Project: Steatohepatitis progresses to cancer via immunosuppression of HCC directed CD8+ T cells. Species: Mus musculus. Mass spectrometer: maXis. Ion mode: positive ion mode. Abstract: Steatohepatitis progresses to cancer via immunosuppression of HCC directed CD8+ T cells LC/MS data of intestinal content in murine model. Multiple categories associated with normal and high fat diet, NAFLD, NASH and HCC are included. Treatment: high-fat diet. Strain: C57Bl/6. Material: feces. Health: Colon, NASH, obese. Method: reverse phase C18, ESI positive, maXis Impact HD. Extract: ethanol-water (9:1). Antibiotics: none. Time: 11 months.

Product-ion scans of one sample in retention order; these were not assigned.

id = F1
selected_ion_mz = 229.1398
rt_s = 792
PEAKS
* 90.977	8
* 142.987	6
* 162.045	6
* 163.964	5
* 184.888	15
* 186.978	4
* 190.104	9
* 229.139	100
$$$$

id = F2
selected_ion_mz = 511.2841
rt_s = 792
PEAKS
* 117.089	4
* 135.116	3
* 137.136	6
* 142.938	100
* 142.968	6
* 144.942	5
* 145.136	3
* 160.952	10
* 170.919	4
* 217.179	6
* 218.916	7
* 258.996	5
* 265.268	3
* 272.206	5
* 310.305	5
* 338.276	4
* 339.282	3
* 340.178	3
* 341.186	6
* 366.343	5
* 401.370	5
* 419.259	2
* 419.377	3
* 442.860	4
* 453.266	3
* 471.409	4
* 489.798	4
* 493.488	3
* 508.335	3
* 508.394	5
* 508.590	7
* 509.227	4
* 509.418	4
* 509.543	3
* 509.600	5
$$$$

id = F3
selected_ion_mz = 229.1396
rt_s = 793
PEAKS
* 99.048	8
* 119.973	6
* 125.072	6
* 148.086	11
* 172.086	6
* 184.889	4
* 189.110	7
* 227.046	3
* 229.141	100
$$$$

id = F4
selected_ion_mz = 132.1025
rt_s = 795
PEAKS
* 83.998	6
* 86.098	89
* 88.007	6
* 97.011	16
* 106.015	6
* 109.018	5
* 110.019	13
* 114.035	6
* 121.967	14
* 132.102	100
$$$$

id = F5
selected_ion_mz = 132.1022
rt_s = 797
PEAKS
* 86.098	100
* 87.098	6
* 97.011	14
* 115.965	6
* 123.963	4
* 126.965	5
* 132.100	78
$$$$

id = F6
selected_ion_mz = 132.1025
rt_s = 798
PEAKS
* 86.098	100
* 88.005	6
* 95.883	5
* 97.009	9
* 101.011	5
* 107.094	8
* 110.016	12
* 115.939	5
* 116.976	7
* 121.969	8
* 132.103	74
$$$$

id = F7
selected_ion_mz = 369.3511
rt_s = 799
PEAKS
* 83.087	44
* 91.058	26
* 95.087	40
* 97.105	37
* 119.087	18
* 133.098	20
* 135.115	25
* 137.134	21
* 145.098	18
* 147.115	100
* 149.125	22
* 161.137	33
* 173.135	17
* 175.144	40
* 189.149	23
* 201.161	34
* 203.173	37
* 210.121	26
* 213.041	26
* 215.172	22
* 216.143	28
* 221.226	23
* 229.190	18
* 233.234	28
* 257.047	20
* 258.227	19
* 259.242	30
* 261.255	23
* 267.000	34
* 280.271	28
* 281.132	17
* 287.279	16
* 307.149	19
* 321.156	17
* 325.202	17
* 367.172	20
$$$$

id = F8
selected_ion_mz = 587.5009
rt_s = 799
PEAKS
* 81.070	4
* 91.055	3
* 121.105	4
* 125.100	5
* 129.068	4
* 133.100	8
* 135.115	3
* 141.105	4
* 147.118	4
* 159.121	4
* 177.161	4
* 187.146	7
* 219.178	4
* 257.197	3
* 267.171	5
* 296.258	4
* 321.280	4
* 323.247	5
* 369.280	4
* 371.291	4
* 407.985	4
* 445.364	4
* 489.908	3
* 493.402	3
* 505.429	4
* 511.280	4
* 511.465	4
* 526.456	4
* 567.481	6
* 568.489	5
* 569.478	3
* 571.489	7
* 573.535	5
* 584.498	16
* 585.487	100
* 587.500	91
$$$$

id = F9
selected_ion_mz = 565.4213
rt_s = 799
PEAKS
* 81.072	10
* 83.085	10
* 107.090	10
* 121.102	10
* 123.112	6
* 137.131	10
* 173.094	34
* 191.107	9
* 258.156	22
* 264.265	100
* 265.274	39
* 266.251	17
* 282.283	17
* 282.315	19
* 283.266	13
* 301.268	7
* 310.317	8
* 327.343	6
* 330.250	22
* 331.253	15
* 332.243	6
* 405.373	30
* 423.295	9
* 423.382	13
* 452.157	7
* 508.487	7
* 529.497	12
* 530.510	10
* 544.507	38
* 545.497	24
* 546.542	9
* 547.517	7
* 548.523	7
* 562.463	15
* 563.448	7
* 565.425	70
$$$$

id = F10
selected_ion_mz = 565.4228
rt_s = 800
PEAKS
* 97.103	10
* 111.082	7
* 121.103	11
* 135.114	9
* 151.151	7
* 155.111	6
* 164.920	6
* 173.095	15
* 201.089	7
* 243.135	6
* 247.238	5
* 258.156	21
* 259.163	5
* 264.269	40
* 265.253	37
* 282.276	11
* 282.319	11
* 283.262	10
* 310.309	10
* 330.249	27
* 331.259	15
* 367.265	6
* 405.373	45
* 406.371	8
* 520.591	8
* 526.497	9
* 544.512	27
* 545.509	28
* 546.508	10
* 547.018	6
* 547.516	12
* 562.415	9
* 562.481	17
* 563.395	6
* 563.481	8
* 565.425	100
$$$$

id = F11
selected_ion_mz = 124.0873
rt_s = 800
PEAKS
* 83.061	1
* 124.088	100
$$$$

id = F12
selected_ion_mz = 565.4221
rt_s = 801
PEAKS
* 81.067	4
* 136.122	5
* 173.094	21
* 191.104	5
* 243.139	6
* 258.159	27
* 259.169	5
* 261.153	4
* 262.251	5
* 264.267	14
* 265.252	18
* 266.256	7
* 282.282	9
* 282.306	9
* 283.275	7
* 310.308	7
* 330.252	23
* 331.250	8
* 391.392	5
* 405.373	25
* 406.373	11
* 419.195	4
* 424.384	4
* 529.509	8
* 544.460	8
* 544.504	13
* 545.512	16
* 547.530	6
* 548.495	4
* 562.414	6
* 562.446	8
* 562.503	7
* 563.407	8
* 563.452	10
* 563.504	9
* 565.424	100
$$$$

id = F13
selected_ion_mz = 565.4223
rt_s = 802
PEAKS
* 153.116	4
* 164.917	8
* 165.139	7
* 167.144	4
* 173.095	24
* 191.104	8
* 238.895	5
* 258.163	15
* 259.177	10
* 262.264	10
* 264.265	27
* 265.249	23
* 276.925	4
* 282.274	11
* 282.317	7
* 299.816	6
* 309.325	6
* 310.311	14
* 311.310	6
* 330.253	36
* 331.259	11
* 401.352	6
* 405.373	41
* 412.286	5
* 514.502	4
* 521.588	8
* 529.492	12
* 544.498	16
* 545.508	21
* 547.509	5
* 562.365	6
* 562.459	10
* 562.508	13
* 563.463	14
* 563.503	8
* 565.428	100
$$$$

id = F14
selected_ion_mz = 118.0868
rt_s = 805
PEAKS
* 116.972	27
* 117.962	7
* 117.982	15
* 118.087	100
$$$$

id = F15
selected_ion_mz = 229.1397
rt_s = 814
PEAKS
* 128.965	7
* 141.933	7
* 148.083	8
* 160.990	5
* 163.964	11
* 181.972	6
* 190.114	5
* 190.899	6
* 202.891	7
* 229.141	100
$$$$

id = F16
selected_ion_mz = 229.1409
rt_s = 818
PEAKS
* 147.957	10
* 184.891	4
* 189.116	5
* 211.125	6
* 222.936	8
* 229.144	100
$$$$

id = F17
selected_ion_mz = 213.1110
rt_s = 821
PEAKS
* 167.045	6
* 169.080	12
* 169.950	10
* 173.063	11
* 173.102	9
* 188.115	5
* 195.130	15
* 213.112	100
$$$$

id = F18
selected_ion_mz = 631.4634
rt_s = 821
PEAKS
* 87.049	6
* 101.070	4
* 116.991	9
* 121.093	4
* 164.920	5
* 178.955	4
* 187.073	5
* 263.213	4
* 267.132	5
* 267.162	5
* 280.237	8
* 307.259	4
* 324.204	40
* 330.837	4
* 371.063	4
* 379.189	4
* 399.963	4
* 403.360	4
* 414.901	4
* 452.390	4
* 463.393	5
* 498.772	6
* 529.421	5
* 532.755	5
* 562.448	8
* 563.435	6
* 598.962	4
* 613.499	5
* 624.176	4
* 628.433	6
* 628.498	12
* 629.311	6
* 629.380	9
* 629.444	19
* 629.513	34
* 631.468	100
$$$$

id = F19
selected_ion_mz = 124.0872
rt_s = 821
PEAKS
* 83.062	4
* 96.048	1
* 104.962	2
* 114.961	3
* 124.087	100
$$$$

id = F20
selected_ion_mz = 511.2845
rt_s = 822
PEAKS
* 109.101	10
* 124.124	8
* 142.940	100
* 144.932	35
* 162.909	5
* 163.000	11
* 190.899	6
* 228.108	8
* 255.242	7
* 258.814	9
* 287.129	8
* 300.295	4
* 301.075	5
* 309.276	7
* 340.156	6
* 345.090	6
* 367.820	9
* 379.283	11
* 426.782	8
* 441.201	9
* 443.293	8
* 453.735	9
* 464.344	4
* 492.180	10
* 497.478	9
* 503.812	6
* 508.928	11
* 509.511	5
* 511.281	55
$$$$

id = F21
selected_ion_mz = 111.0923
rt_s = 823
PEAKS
* 97.009	11
* 106.015	24
* 111.092	100
$$$$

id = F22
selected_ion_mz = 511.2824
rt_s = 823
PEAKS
* 90.980	12
* 123.117	10
* 136.051	9
* 142.939	100
* 160.950	10
* 190.906	8
* 243.245	5
* 245.156	8
* 271.214	13
* 285.221	7
* 299.307	11
* 342.077	5
* 344.829	9
* 363.780	7
* 375.234	4
* 463.789	5
* 482.827	6
* 491.420	6
* 492.477	4
* 508.176	6
* 509.285	8
* 509.322	8
* 511.280	29
$$$$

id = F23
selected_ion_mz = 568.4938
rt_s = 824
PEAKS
* 109.102	16
* 112.123	10
* 121.100	17
* 164.920	26
* 173.118	10
* 200.902	13
* 225.220	10
* 251.239	15
* 264.243	10
* 281.270	10
* 282.274	16
* 282.315	43
* 283.287	12
* 295.231	10
* 310.305	22
* 311.319	14
* 326.133	11
* 326.269	100
* 327.279	40
* 344.280	52
* 369.833	17
* 453.196	9
* 468.367	10
* 482.535	12
* 511.576	10
* 520.589	25
* 523.008	10
* 526.462	13
* 565.425	68
* 565.453	73
* 565.564	27
* 566.165	10
* 566.449	44
* 566.566	32
* 566.625	65
* 568.487	51
$$$$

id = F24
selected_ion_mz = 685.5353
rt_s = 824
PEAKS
* 101.071	20
* 118.125	5
* 118.974	5
* 216.904	3
* 231.003	4
* 264.172	4
* 300.289	8
* 315.054	5
* 324.189	4
* 337.249	4
* 383.992	4
* 407.340	3
* 413.287	3
* 445.365	5
* 452.840	6
* 471.376	5
* 486.404	4
* 495.224	5
* 515.449	5
* 573.525	4
* 589.482	5
* 610.476	6
* 620.514	4
* 629.450	4
* 631.456	8
* 645.424	4
* 646.971	4
* 647.437	5
* 648.457	4
* 648.873	4
* 649.408	4
* 661.843	5
* 682.483	10
* 683.456	8
* 683.521	41
* 685.540	100
$$$$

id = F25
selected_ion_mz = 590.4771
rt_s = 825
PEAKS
* 90.980	1
* 95.083	1
* 121.099	3
* 133.103	2
* 142.939	4
* 145.158	2
* 158.970	5
* 171.007	1
* 193.893	2
* 205.163	1
* 207.004	1
* 221.039	1
* 236.086	1
* 256.248	2
* 265.250	2
* 286.820	1
* 312.297	1
* 348.249	2
* 349.251	1
* 355.724	1
* 385.347	1
* 403.357	1
* 406.298	1
* 443.386	2
* 482.474	1
* 511.276	1
* 543.471	2
* 569.499	2
* 587.124	2
* 587.383	3
* 587.503	34
* 587.549	22
* 588.431	4
* 588.503	16
* 588.555	17
* 590.473	100
$$$$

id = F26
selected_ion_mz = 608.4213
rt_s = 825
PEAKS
* 80.946	7
* 145.094	8
* 163.104	5
* 164.920	26
* 208.091	6
* 209.116	7
* 244.877	7
* 255.316	10
* 263.156	6
* 271.238	6
* 300.220	7
* 304.227	7
* 319.148	6
* 319.257	7
* 327.229	6
* 330.251	11
* 350.320	8
* 365.310	7
* 403.360	6
* 432.254	8
* 474.148	7
* 492.564	6
* 510.478	6
* 524.950	6
* 554.509	6
* 564.959	5
* 565.430	6
* 577.407	7
* 593.497	6
* 605.358	11
* 605.427	10
* 605.473	27
* 606.421	8
* 606.517	14
* 606.558	8
* 608.423	100
$$$$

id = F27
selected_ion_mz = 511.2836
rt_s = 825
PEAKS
* 109.098	5
* 118.972	9
* 142.940	100
* 148.109	5
* 162.946	7
* 173.082	10
* 178.087	6
* 191.153	8
* 193.050	3
* 205.189	4
* 225.047	6
* 238.925	5
* 254.245	5
* 285.054	4
* 306.038	4
* 306.872	5
* 330.047	8
* 340.983	4
* 342.980	9
* 345.120	5
* 347.169	5
* 363.162	5
* 368.008	5
* 407.909	4
* 447.332	4
* 450.465	4
* 453.813	3
* 456.155	4
* 456.913	6
* 468.943	6
* 469.858	9
* 477.396	4
* 497.342	7
* 509.231	4
* 511.285	21
$$$$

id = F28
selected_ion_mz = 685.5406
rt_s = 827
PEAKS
* 101.072	9
* 142.936	4
* 149.131	5
* 173.132	4
* 212.091	5
* 263.159	4
* 268.188	3
* 282.829	3
* 308.265	4
* 309.966	4
* 323.195	4
* 355.067	5
* 358.815	3
* 369.176	5
* 406.335	4
* 409.172	4
* 483.000	6
* 493.412	3
* 503.398	3
* 515.446	4
* 516.451	3
* 521.066	3
* 545.416	7
* 549.230	4
* 585.459	4
* 586.385	6
* 594.515	3
* 611.414	4
* 621.390	4
* 631.474	11
* 643.401	3
* 665.617	4
* 669.063	5
* 683.428	4
* 683.532	13
* 685.532	100
$$$$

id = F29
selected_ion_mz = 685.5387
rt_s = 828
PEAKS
* 97.082	4
* 101.071	13
* 103.131	4
* 115.040	5
* 162.002	5
* 193.124	4
* 205.014	4
* 220.079	4
* 241.117	6
* 263.165	10
* 287.082	4
* 288.930	4
* 301.165	4
* 363.220	8
* 381.204	4
* 405.976	4
* 452.271	6
* 513.416	4
* 559.449	4
* 566.456	5
* 585.451	4
* 603.329	4
* 613.447	4
* 613.498	6
* 614.366	4
* 615.451	4
* 619.409	4
* 623.443	4
* 648.435	4
* 653.490	4
* 664.610	5
* 669.019	4
* 683.433	6
* 683.526	34
* 683.572	11
* 685.536	100
$$$$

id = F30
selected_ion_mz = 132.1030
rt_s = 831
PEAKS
* 86.097	54
* 87.103	8
* 90.981	10
* 100.020	8
* 111.022	9
* 114.890	15
* 121.964	24
* 132.104	100
$$$$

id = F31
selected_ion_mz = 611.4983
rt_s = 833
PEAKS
* 80.948	6
* 83.885	3
* 158.020	3
* 167.072	4
* 177.112	4
* 200.894	3
* 211.074	2
* 219.007	2
* 226.944	2
* 263.151	3
* 286.815	3
* 295.255	3
* 299.150	3
* 318.292	3
* 326.875	3
* 336.330	3
* 370.236	6
* 371.242	6
* 404.354	3
* 453.359	3
* 455.829	5
* 468.354	2
* 470.384	4
* 492.568	4
* 511.407	5
* 562.444	3
* 565.882	3
* 568.405	2
* 608.168	3
* 608.409	10
* 608.456	3
* 609.069	3
* 609.343	7
* 609.482	28
* 611.502	100
$$$$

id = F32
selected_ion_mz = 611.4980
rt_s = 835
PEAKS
* 88.041	5
* 90.975	5
* 97.101	7
* 151.146	6
* 164.921	21
* 184.878	8
* 202.901	10
* 208.886	7
* 226.953	6
* 244.999	6
* 273.189	6
* 282.273	8
* 284.821	12
* 289.216	6
* 299.006	5
* 333.167	5
* 366.146	8
* 370.226	6
* 380.181	5
* 404.908	5
* 427.189	7
* 463.037	5
* 525.975	5
* 529.506	9
* 553.321	5
* 565.565	5
* 568.414	5
* 591.545	5
* 593.561	5
* 604.414	10
* 608.412	16
* 608.451	29
* 609.279	5
* 609.359	8
* 609.491	28
* 611.496	100
$$$$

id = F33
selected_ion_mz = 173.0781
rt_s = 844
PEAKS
* 117.966	9
* 130.062	11
* 173.078	100
$$$$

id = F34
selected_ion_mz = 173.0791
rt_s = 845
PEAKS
* 130.064	12
* 139.985	9
* 151.926	6
* 173.078	100
$$$$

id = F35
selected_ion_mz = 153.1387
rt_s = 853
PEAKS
* 113.105	4
* 153.138	100
$$$$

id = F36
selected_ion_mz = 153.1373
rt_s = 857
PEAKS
* 98.063	5
* 109.075	5
* 125.070	4
* 125.104	6
* 153.138	100
$$$$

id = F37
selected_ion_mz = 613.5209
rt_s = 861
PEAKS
* 134.998	5
* 162.040	4
* 188.043	3
* 201.025	3
* 207.177	6
* 223.127	4
* 228.956	4
* 243.085	3
* 252.875	5
* 263.162	15
* 275.974	5
* 282.022	4
* 282.271	4
* 284.027	4
* 288.901	5
* 293.136	4
* 295.017	6
* 401.340	4
* 420.899	5
* 444.770	3
* 465.230	4
* 469.356	4
* 513.432	8
* 548.036	4
* 554.536	4
* 555.483	3
* 555.584	3
* 564.786	4
* 569.489	4
* 588.454	4
* 592.584	4
* 611.452	4
* 611.504	29
* 611.660	4
* 611.926	4
* 613.515	100
$$$$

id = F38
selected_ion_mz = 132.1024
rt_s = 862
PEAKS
* 86.099	100
* 111.022	13
* 112.016	5
* 121.966	14
* 132.103	80
$$$$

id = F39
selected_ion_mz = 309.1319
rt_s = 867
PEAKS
* 80.949	15
* 83.091	13
* 90.977	15
* 91.981	8
* 120.965	10
* 124.063	6
* 143.084	12
* 176.069	8
* 182.875	7
* 184.894	9
* 198.131	9
* 286.923	11
* 303.833	16
* 309.131	100
$$$$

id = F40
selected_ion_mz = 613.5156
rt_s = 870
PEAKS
* 80.950	3
* 110.036	2
* 135.001	2
* 169.847	3
* 188.041	1
* 201.065	3
* 216.919	2
* 223.128	3
* 244.059	1
* 248.173	2
* 263.157	5
* 263.240	2
* 271.981	2
* 282.273	6
* 351.348	2
* 357.041	1
* 379.265	2
* 416.364	2
* 444.979	2
* 467.344	1
* 468.343	2
* 473.397	2
* 474.421	2
* 478.727	1
* 513.439	1
* 559.001	1
* 559.513	2
* 577.309	3
* 607.787	2
* 610.347	3
* 610.467	2
* 610.611	2
* 611.352	2
* 611.410	3
* 611.502	13
* 613.513	100
$$$$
